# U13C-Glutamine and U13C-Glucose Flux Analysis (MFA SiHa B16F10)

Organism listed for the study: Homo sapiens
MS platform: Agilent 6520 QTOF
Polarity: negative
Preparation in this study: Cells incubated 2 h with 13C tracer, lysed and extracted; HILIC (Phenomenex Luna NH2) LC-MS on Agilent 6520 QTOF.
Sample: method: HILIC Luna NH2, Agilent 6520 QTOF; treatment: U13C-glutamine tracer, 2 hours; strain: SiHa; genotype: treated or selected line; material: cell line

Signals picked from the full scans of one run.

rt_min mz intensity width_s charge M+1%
27.89 959.011 1.1e3 23 - -
27.91 607.382 1.2e3 58 - -
27.91 235.112 1.1e3 28 - -
27.92 445.285 9.6e2 16 - -
27.95 413.826 1.3e3 16 - -
27.97 287.911 1.3e3 61 - -
27.97 279.163 1.1e3 6 - -
27.97 120.038 9.6e2 8 - -
28.02 272.883 1.5e3 34 - -
28.04 192.070 2.0e3 75 - -
28.04 257.926 1.5e3 85 - -
28.09 265.004 1.7e3 7 - -
28.09 467.160 1.3e3 8 - -
28.09 433.137 1.3e3 18 - -
28.09 448.264 1.1e3 44 - -
28.09 228.205 1.0e3 44 - -
28.10 361.188 1.3e3 22 - -
28.12 364.889 2.1e3 104 - -
28.12 440.873 2.0e3 127 - -
28.12 442.867 1.0e3 52 - -
28.12 345.015 9.5e2 7 - -
28.14 205.158 1.3e3 17 - -
28.15 259.921 1.4e3 81 - -
28.15 260.919 1.2e3 46 - -
28.15 276.881 1.0e3 44 - -
28.15 380.908 9.8e2 19 - -
28.17 515.152 1.8e3 21 1 44
28.17 247.045 1.8e3 46 - -
28.17 536.808 1.7e3 32 - -
28.17 514.946 1.2e3 137 - -
28.17 607.374 9.8e2 18 - -
28.19 235.110 9.8e2 43 - -
28.20 366.887 1.1e3 71 - -
28.20 275.879 1.0e3 39 - -
28.20 390.967 9.7e2 26 - -
28.22 195.034 2.1e3 119 - -
28.22 233.046 1.7e3 26 - -
28.22 168.965 1.0e3 10 - -
28.24 536.803 1.5e3 7 - -
28.24 517.120 1.3e3 10 - -
28.25 325.024 1.1e3 9 - -
28.25 430.971 1.1e3 29 - -
28.27 436.970 2.6e3 170 - -
28.27 959.524 1.1e3 31 - -
28.29 612.786 1.0e3 71 1 56
28.30 416.872 1.1e3 53 - -
28.30 390.964 9.4e2 24 - -
28.32 372.867 1.4e3 64 - -
28.32 247.048 1.3e3 4 - -
28.32 719.171 9.3e2 7 - -
28.32 517.849 9.3e2 68 - -
28.34 177.038 1.8e3 17 - -
28.34 515.151 1.5e3 9 - -
28.37 345.009 1.1e3 33 - -
28.39 318.888 1.8e3 156 - -
28.39 552.818 1.7e3 108 - -
28.39 539.143 1.4e3 48 1 51
28.39 439.876 1.1e3 93 - -
28.39 444.970 9.4e2 60 - -
28.40 983.000 1.8e3 59 - -
28.40 457.832 1.7e3 106 - -
28.40 93.033 9.4e2 8 - -
28.42 415.875 1.6e3 33 - -
28.42 325.029 1.3e3 11 - -
28.42 541.163 1.2e3 32 1 43
28.42 268.154 1.0e3 20 - -
28.44 304.168 1.3e3 43 - -
28.47 249.028 1.4e3 23 - -
28.47 361.192 1.3e3 15 - -
28.50 247.042 1.8e3 16 - -
28.50 518.849 1.7e3 147 - -
28.50 455.835 1.3e3 94 - -
28.50 272.885 9.8e2 18 - -
28.52 196.906 1.7e3 74 - -
28.52 594.776 1.4e3 95 - -
28.52 413.825 1.4e3 17 - -
28.54 313.251 1.2e3 30 - -
28.55 536.807 2.0e3 54 - -
28.55 255.235 1.8e3 11 1 26
28.55 325.026 1.2e3 29 - -
28.57 416.266 1.5e3 35 - -
28.57 430.971 1.1e3 18 - -
28.59 473.845 3.0e3 176 - -
28.59 433.285 1.6e3 14 - -
28.60 719.186 1.1e3 23 - -
28.60 263.103 1.0e3 13 - -
28.60 277.122 9.6e2 9 - -
28.62 432.262 1.4e3 65 - -
28.62 313.255 1.1e3 14 - -
28.64 410.246 1.9e3 45 - -
28.64 553.194 1.6e3 32 - -
28.64 469.236 1.0e3 12 - -
28.64 554.194 9.9e2 35 - -
28.67 393.290 2.3e3 42 - -
28.67 578.816 1.4e3 103 - -
28.67 447.259 1.1e3 10 - -
28.69 265.005 1.3e3 11 - -
28.69 449.286 1.0e3 25 1 47
28.69 277.119 9.9e2 7 - -
28.70 361.189 1.2e3 71 - -
28.70 196.993 1.1e3 14 - -
28.70 500.840 1.1e3 126 - -
28.72 289.058 2.3e3 38 - -
28.74 533.812 1.6e3 74 - -
28.74 287.909 1.1e3 16 - -
28.74 411.244 1.0e3 12 - -
28.75 333.269 2.5e3 53 1 26
28.75 535.809 2.2e3 142 - -
28.75 235.181 2.0e3 183 - -
28.75 1041.042 1.0e3 96 - -
28.77 247.045 2.2e3 30 - -
28.77 369.240 1.4e3 16 - -
28.77 415.250 9.9e2 18 - -
28.79 433.290 1.3e3 36 - -
28.79 293.176 1.2e3 42 - -
28.79 413.849 1.1e3 10 - -
28.79 380.972 9.6e2 37 - -
28.80 659.199 3.1e3 71 - -
28.80 367.244 2.9e3 49 - -
28.80 297.151 1.0e3 34 - -
28.82 211.077 2.3e3 10 - -
28.82 477.840 1.2e3 90 - -
28.84 406.157 1.6e3 20 - -
28.84 416.269 1.4e3 7 - -
28.84 447.265 1.2e3 22 - -
28.84 155.060 1.1e3 124 - -
28.85 407.266 1.4e3 26 - -
28.89 291.101 1.0e3 14 - -
28.89 272.101 9.5e2 59 - -
28.90 120.037 1.4e3 40 - -
28.92 143.108 9.7e2 32 - -
28.94 288.909 3.1e3 265 - -
28.94 196.992 1.1e3 13 - -
28.94 120.034 1.0e3 14 - -
28.95 660.201 1.6e3 75 1 58
28.95 265.004 1.4e3 59 - -
28.97 458.830 1.5e3 156 - -
28.97 434.972 1.5e3 232 - -
28.97 448.267 1.0e3 13 - -
28.97 228.205 9.8e2 29 - -
28.99 289.057 2.2e3 10 - -
28.99 334.144 1.2e3 111 - -
28.99 254.906 1.0e3 39 - -
28.99 263.103 9.7e2 9 - -
29.00 443.133 1.1e3 42 - -
29.02 415.874 1.4e3 83 - -
29.02 150.936 1.1e3 84 - -
29.02 272.882 9.4e2 32 - -
29.04 354.856 1.3e3 87 - -
29.04 325.027 1.2e3 11 - -
29.07 233.045 1.8e3 63 - -
29.07 297.152 1.2e3 59 - -
29.09 176.930 1.1e3 53 - -
29.09 494.955 1.0e3 32 - -
29.10 406.159 2.0e3 112 - -
29.14 249.027 1.6e3 15 - -
29.14 416.872 1.1e3 62 - -
29.14 138.939 9.9e2 12 - -
29.14 212.079 9.3e2 16 - -
29.15 312.984 1.2e3 8 - -
29.17 294.891 2.1e3 15 - -
29.17 465.146 1.7e3 24 - -
29.17 835.533 1.2e3 27 1 67
29.17 719.214 1.1e3 25 - -
29.17 473.290 1.0e3 40 - -
29.20 193.055 2.1e3 132 - -
29.20 287.912 1.2e3 82 - -
29.20 291.098 1.1e3 10 - -
29.20 268.152 1.1e3 38 - -
29.20 261.126 1.0e3 46 - -
29.22 871.681 1.1e3 26 - -
29.24 177.040 2.2e3 124 - -
29.24 290.059 9.8e2 53 - -
29.25 211.078 2.3e3 32 - -
29.27 270.880 1.3e3 9 - -
29.27 997.014 1.2e3 99 - -
29.29 861.548 1.1e3 26 1 57
29.29 235.110 9.5e2 43 - -
29.30 673.253 1.1e3 43 - -
29.32 253.020 2.4e3 41 - -
29.35 194.934 3.0e3 5 - -
29.37 270.882 1.6e3 44 - -
29.37 312.985 1.1e3 11 - -
29.39 518.846 1.7e3 15 - -
29.39 416.267 1.0e3 29 - -
29.40 311.903 1.2e3 15 - -
29.40 330.988 1.1e3 8 - -
29.42 289.059 2.2e3 34 - -
29.42 192.069 1.4e3 55 - -
29.44 885.547 1.4e3 27 - -
29.45 274.880 2.3e3 102 - -
29.47 367.245 1.2e3 27 - -
29.47 291.098 1.0e3 24 - -
29.50 465.149 1.3e3 7 - -
29.50 455.837 1.0e3 19 - -
29.52 257.925 1.4e3 136 - -
29.54 209.934 1.1e3 126 - -
29.55 330.291 2.1e3 65 - -
29.55 261.128 1.0e3 36 - -
29.55 407.264 9.9e2 9 - -
